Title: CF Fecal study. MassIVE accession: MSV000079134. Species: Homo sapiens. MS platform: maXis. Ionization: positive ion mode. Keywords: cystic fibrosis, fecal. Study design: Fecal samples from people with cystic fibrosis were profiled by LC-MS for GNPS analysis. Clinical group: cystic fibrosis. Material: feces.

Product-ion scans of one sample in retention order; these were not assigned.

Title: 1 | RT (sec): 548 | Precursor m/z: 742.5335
    306.2795[100]
    307.2818[36]
    308.2923[33]
    309.2942[16]
    324.2835[6]
    339.2896[5]
    338.2758[5]
    454.3014[4]
    434.2331[4]
    184.0779[4]
    337.2702[4]

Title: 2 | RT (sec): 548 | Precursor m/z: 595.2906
    595.2924[100]
    297.2773[28]
    535.2693[28]
    463.2512[10]
    536.2708[9]
    580.2625[9]
    448.2206[8]
    462.2406[8]
    412.3672[6]
    247.2367[6]
    413.3581[6]
    265.2491[5]
    566.2513[5]
    520.2464[5]
    507.2402[5]
    581.2702[4]
    537.2672[4]
    225.1427[4]
    339.2857[4]
    465.2336[4]
    435.2569[4]
    489.2589[4]
    434.2034[3]
    433.1990[3]
    567.2770[3]
    416.1906[3]
    436.2441[3]

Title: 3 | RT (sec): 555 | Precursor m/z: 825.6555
    495.3810[100]
    353.2677[45]
    496.3860[37]
    497.3788[13]
    432.3181[9]
    495.2540[7]
    354.2681[6]
    414.2967[6]
    497.2585[5]
    184.0758[4]
    186.0789[4]

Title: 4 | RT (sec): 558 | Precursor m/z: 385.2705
    385.2705[100]
    265.2478[12]
    147.1178[8]
    383.3113[8]
    95.0875[7]
    311.2354[6]
    303.1253[6]
    364.1885[6]
    305.1415[5]
    355.1862[5]
    107.0871[4]
    247.2365[4]

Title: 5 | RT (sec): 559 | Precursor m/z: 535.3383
    509.2912[100]
    437.2705[55]
    510.2966[37]
    449.2375[35]
    522.2604[32]
    438.2735[24]
    407.2227[21]
    436.2608[21]
    421.2338[19]
    422.2477[18]
    474.4041[15]
    136.9980[15]
    533.1615[14]
    464.2542[13]
    521.2533[13]
    479.2410[13]
    463.2554[12]
    508.2396[11]
    520.5174[11]
    495.3815[11]
    264.2655[11]
    523.2679[11]
    135.1185[10]
    494.2629[10]
    396.2404[10]
    465.3001[10]
    493.2147[9]
    252.2681[9]

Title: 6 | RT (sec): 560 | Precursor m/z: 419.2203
    299.1803[100]
    419.2218[68]
    309.0766[65]
    345.1837[44]
    301.1789[25]
    327.1728[22]
    365.1415[20]
    401.2119[19]
    347.1845[13]
    300.1833[13]
    329.1742[12]
    135.0060[8]
    215.0830[8]
    346.2297[7]
    163.0150[7]
    187.0555[7]
    145.0053[6]
    109.1018[6]
    340.1988[6]
    417.3453[6]
    328.1740[6]
    265.2540[6]
    346.1892[5]
    151.1484[5]
    302.1780[5]

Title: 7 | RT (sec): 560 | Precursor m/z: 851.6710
    495.3813[100]
    496.3843[43]
    379.2812[30]
    380.2835[10]
    497.3873[6]
    495.3160[4]
    379.2080[3]
    377.2697[3]

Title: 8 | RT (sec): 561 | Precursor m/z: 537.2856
    537.2849[100]
    437.2701[23]
    509.2969[20]
    510.2916[19]
    264.2667[15]
    449.2432[12]
    520.5137[12]
    407.2183[11]
    495.3799[11]
    104.1050[9]
    439.2734[9]
    184.0739[8]
    494.2664[8]
    493.2205[8]
    508.2440[8]
    422.2502[8]
    523.4229[7]
    142.0281[7]
    521.5073[7]
    450.2647[7]
    496.3824[6]
    421.2370[6]
    436.2544[6]
    535.3456[5]
    254.1317[5]
    293.2193[5]

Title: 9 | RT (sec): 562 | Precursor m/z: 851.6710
    495.3808[100]
    496.3827[36]
    379.2799[28]
    380.2899[8]
    173.1358[7]
    497.3803[7]
    498.4044[5]

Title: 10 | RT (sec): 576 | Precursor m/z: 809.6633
    337.2719[100]
    495.3812[65]
    496.3822[25]
    338.2753[23]
    339.2747[8]
    184.0718[7]
    208.1057[6]
    552.5356[6]
    497.3904[5]
    168.0678[5]
    138.0588[5]
    297.2683[5]
    553.5237[4]
    207.1035[4]
    496.4699[4]
    366.1386[3]
    474.4087[3]

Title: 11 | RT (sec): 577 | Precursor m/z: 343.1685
    343.1693[100]
    297.1636[44]
    299.1648[16]
    187.0558[12]
    298.1682[11]
    325.1596[10]
    326.1627[10]
    199.0510[8]
    149.0047[7]
    327.1624[7]
    173.0385[7]
    163.0189[7]
    229.0941[7]
    225.1833[6]
    201.0708[6]
    159.0234[6]
    176.9977[6]
    150.9984[6]
    300.1665[6]
    200.0598[6]
    145.0070[5]
    177.0328[5]
    269.1306[5]
    175.0380[4]
    231.1021[4]
    185.0362[4]
    255.1093[4]
    189.0531[4]

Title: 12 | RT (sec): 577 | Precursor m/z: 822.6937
    350.3037[100]
    495.3807[69]
    351.3085[39]
    496.3845[28]
    497.3845[12]
    204.0917[9]
    339.2907[7]
    366.1388[5]

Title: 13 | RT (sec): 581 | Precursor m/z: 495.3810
    495.3842[100]
    208.1028[12]
    165.0916[8]
    207.1028[8]

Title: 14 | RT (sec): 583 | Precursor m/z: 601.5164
    601.5145[100]
    140.0671[25]
    352.2642[8]
    128.0781[6]

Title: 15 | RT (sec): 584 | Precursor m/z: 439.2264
    439.2270[100]
    333.1629[55]
    335.1628[26]
    197.0370[16]
    265.1013[15]
    199.0520[13]
    353.1799[12]
    336.1669[11]
    198.0430[11]
    189.0292[11]
    334.1675[11]
    351.1726[11]
    135.1160[11]
    187.0176[8]
    185.0181[8]
    421.2141[8]
    251.0901[7]
    215.0310[7]
    217.0568[6]
    331.1457[6]
    352.1795[6]
    186.0350[6]
    145.1026[6]
    229.0663[5]
    218.0640[5]
    201.0335[5]
    224.0488[5]
    437.3457[5]

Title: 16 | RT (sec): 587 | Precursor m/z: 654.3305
    637.3049[100]
    638.3072[43]
    581.2443[42]
    337.0233[29]
    525.1769[26]
    393.0883[23]
    339.2882[20]
    147.1151[14]
    639.3109[11]
    526.1932[11]
    469.1212[10]
    239.0454[9]
    394.0923[9]
    582.2433[8]
    335.2563[6]
    338.0273[6]
    583.2421[5]
    340.2955[5]
    337.2671[5]
    527.1862[4]
    295.1122[4]
    227.0439[4]
    637.4195[4]
    283.1131[4]
    355.2523[4]
    528.1959[3]

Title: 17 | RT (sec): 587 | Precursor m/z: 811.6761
    495.3802[100]
    339.2867[47]
    496.3866[31]
    340.2896[19]
    335.2538[13]
    337.2700[8]
    497.3848[6]
    336.2575[6]
    184.0747[6]
    495.4453[5]
    174.0786[3]
    552.5371[3]
    498.3894[3]
    341.2964[3]
    337.2307[2]
    339.2061[2]

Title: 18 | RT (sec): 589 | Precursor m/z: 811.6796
    335.2560[100]
    495.3798[39]
    336.2595[33]
    496.3849[17]
    339.2844[15]
    337.2682[9]
    497.3883[8]
    340.2903[5]
    184.0730[5]
    339.2506[3]
    357.2753[2]

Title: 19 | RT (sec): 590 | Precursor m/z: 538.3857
    264.2689[100]
    520.5079[55]
    282.2789[20]
    521.5120[19]
    265.2717[18]
    502.4980[13]
    495.3792[10]
    252.2682[10]
    177.1120[7]
    142.0265[7]
    503.5016[5]
    397.3717[5]
    522.5099[4]
    247.2443[4]
    133.0853[3]
    253.2750[3]
    370.3235[3]
    490.4970[3]
    225.2558[3]
    496.3893[3]
    491.5031[2]
    156.1387[2]
    236.2395[2]
    283.2867[2]
    109.0995[2]
    256.2686[2]
    538.3878[2]
    299.0997[2]

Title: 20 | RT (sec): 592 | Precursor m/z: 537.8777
    264.2687[100]
    520.5082[65]
    521.5117[25]
    282.2787[19]
    265.2711[18]
    495.3815[13]
    522.5220[8]
    496.3787[7]
    252.2686[5]
    133.0842[5]
    502.5007[4]
    529.3625[4]
    188.1012[4]
    537.8789[4]
    527.3852[3]
    535.4059[3]
    236.2390[3]
    166.0920[3]
    503.5047[3]
    177.1124[3]
    221.1393[3]
    523.5262[3]
    142.0252[3]
    417.7449[3]
    256.2572[3]
    253.2732[3]
    406.2427[3]
    151.0229[2]

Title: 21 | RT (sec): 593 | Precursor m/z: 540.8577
    264.2686[100]
    520.5084[51]
    521.5130[29]
    265.2701[27]
    282.2797[16]
    502.4972[8]
    252.2691[7]
    540.8591[7]
    522.5129[7]
    503.4979[5]
    207.0995[4]
    253.2735[4]
    188.1003[4]
    283.2808[4]
    144.0750[4]
    490.4928[4]
    523.5137[3]
    133.0862[3]
    266.2794[3]
    538.8873[3]
    439.3453[3]
    221.1340[3]
    538.3770[3]
    377.2121[3]
    473.4007[3]
    529.3661[3]
    333.1909[2]
    299.1024[2]

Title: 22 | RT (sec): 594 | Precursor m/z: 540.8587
    264.2689[100]
    520.5073[60]
    265.2700[39]
    521.5118[29]
    282.2789[21]
    252.2667[15]
    502.4928[8]
    522.5164[7]
    266.2743[5]
    503.4960[5]
    283.2805[4]
    256.2632[4]
    540.8583[4]
    207.1004[3]
    523.5200[3]
    253.2719[3]
    529.8610[3]
    142.0275[3]
    490.5009[3]
    530.3625[3]
    538.3712[3]
    168.0403[2]
    497.3801[2]

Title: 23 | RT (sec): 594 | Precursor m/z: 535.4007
    264.2693[100]
    520.5082[92]
    495.3786[35]
    282.2769[23]
    521.5054[16]
    252.2674[15]
    265.2713[13]
    207.1014[11]
    502.4962[9]
    473.3973[8]
    497.3828[5]
    142.0265[5]
    165.0911[5]
    496.3912[4]
    397.3808[3]
    532.4533[3]
    225.2619[3]
    375.1924[3]

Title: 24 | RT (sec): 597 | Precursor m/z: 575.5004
    575.4991[100]
    265.2513[16]
    297.2777[15]
    473.4019[13]
    207.1032[13]
    247.2411[12]
    177.0522[9]
    165.0930[9]
    101.0710[9]
    474.4049[7]
    145.0286[7]
    121.0991[6]
    107.0843[5]
    167.1387[5]
    163.1452[5]
    573.3935[5]
    139.1152[5]
    171.1375[4]
    395.3633[4]
    161.1379[3]
    319.2576[3]
    557.4627[3]
    178.0592[3]
    153.0891[3]
    535.3290[3]
    205.1953[3]

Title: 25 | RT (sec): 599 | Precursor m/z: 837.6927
    495.3811[100]
    365.3032[60]
    496.3837[39]
    363.2879[33]
    366.3049[10]
    364.2891[10]
    497.3871[5]
    367.3070[2]

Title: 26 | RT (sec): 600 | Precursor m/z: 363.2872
    363.2860[100]

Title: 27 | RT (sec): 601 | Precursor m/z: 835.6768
    495.3809[100]
    363.2871[57]
    496.3829[32]
    364.2898[14]
    365.3010[8]
    497.3873[6]
    366.3034[4]

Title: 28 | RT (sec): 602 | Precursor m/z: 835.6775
    495.3814[100]
    363.2864[47]
    496.3842[31]
    364.2910[17]
    497.3863[11]
    184.0717[4]
    365.2960[4]
    307.2350[3]

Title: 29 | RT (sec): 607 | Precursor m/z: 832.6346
    495.3803[100]
    363.2857[38]
    496.3823[23]
    365.3033[7]
    184.0738[5]
    364.2907[5]
    207.1010[4]
    138.0540[2]

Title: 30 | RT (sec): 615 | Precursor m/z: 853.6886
    495.3818[100]
    381.2976[34]
    496.3844[33]
    382.3008[7]
    497.3860[6]
